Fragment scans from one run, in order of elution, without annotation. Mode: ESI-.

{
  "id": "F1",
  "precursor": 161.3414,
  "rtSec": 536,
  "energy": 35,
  "Mz": [57.035, 59.014, 99.045, 101.024, 125.873, 140.086],
  "RelativeIntensity": [559, 556, 999, 468, 389, 348]
}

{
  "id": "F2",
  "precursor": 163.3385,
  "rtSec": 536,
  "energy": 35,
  "Mz": [86.087, 127.870, 159.195],
  "RelativeIntensity": [803, 999, 827]
}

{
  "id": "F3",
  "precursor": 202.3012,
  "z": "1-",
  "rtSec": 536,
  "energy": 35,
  "Mz": [73.012, 164.836, 166.833],
  "RelativeIntensity": [26, 999, 274]
}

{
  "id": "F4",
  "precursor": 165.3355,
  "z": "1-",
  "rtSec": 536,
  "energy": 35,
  "Mz": [59.014, 71.014, 73.029, 89.024, 101.024, 104.901, 121.029, 136.932, 147.045],
  "RelativeIntensity": [999, 422, 333, 917, 572, 266, 724, 553, 451]
}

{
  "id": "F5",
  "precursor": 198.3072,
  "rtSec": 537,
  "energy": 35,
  "Mz": [160.842, 162.839, 163.839],
  "RelativeIntensity": [359, 999, 29]
}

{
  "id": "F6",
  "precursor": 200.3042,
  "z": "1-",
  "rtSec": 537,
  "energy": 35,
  "Mz": [87.045, 139.113, 158.118, 162.839, 164.836, 165.836],
  "RelativeIntensity": [36, 39, 35, 999, 914, 35]
}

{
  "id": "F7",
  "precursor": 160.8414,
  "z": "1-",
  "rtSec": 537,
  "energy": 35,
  "Mz": [57.034, 59.014, 71.031, 80.892, 89.024, 99.045, 125.873, 158.980, 159.005, 159.085, 160.842],
  "RelativeIntensity": [13, 17, 6, 7, 8, 18, 9, 8, 8, 11, 999]
}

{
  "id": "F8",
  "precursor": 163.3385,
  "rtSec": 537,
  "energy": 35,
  "Mz": [118.992, 120.045, 159.016],
  "RelativeIntensity": [959, 999, 526]
}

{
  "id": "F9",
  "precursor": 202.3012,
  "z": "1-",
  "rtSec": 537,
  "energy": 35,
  "Mz": [73.011, 164.836, 166.833],
  "RelativeIntensity": [28, 999, 295]
}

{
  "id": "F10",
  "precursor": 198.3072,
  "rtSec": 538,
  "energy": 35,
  "Mz": [74.024, 160.842, 162.839],
  "RelativeIntensity": [22, 379, 999]
}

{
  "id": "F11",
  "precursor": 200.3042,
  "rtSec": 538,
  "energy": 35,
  "Mz": [139.112, 158.118, 162.839, 163.839, 164.836, 165.836],
  "RelativeIntensity": [26, 34, 994, 27, 999, 20]
}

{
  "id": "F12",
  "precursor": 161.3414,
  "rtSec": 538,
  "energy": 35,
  "Mz": [57.034, 59.014, 66.029, 85.029, 99.045, 105.909, 125.017, 125.873],
  "RelativeIntensity": [523, 927, 492, 429, 999, 434, 444, 888]
}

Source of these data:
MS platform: Thermo Orbitrap Exploris 480
This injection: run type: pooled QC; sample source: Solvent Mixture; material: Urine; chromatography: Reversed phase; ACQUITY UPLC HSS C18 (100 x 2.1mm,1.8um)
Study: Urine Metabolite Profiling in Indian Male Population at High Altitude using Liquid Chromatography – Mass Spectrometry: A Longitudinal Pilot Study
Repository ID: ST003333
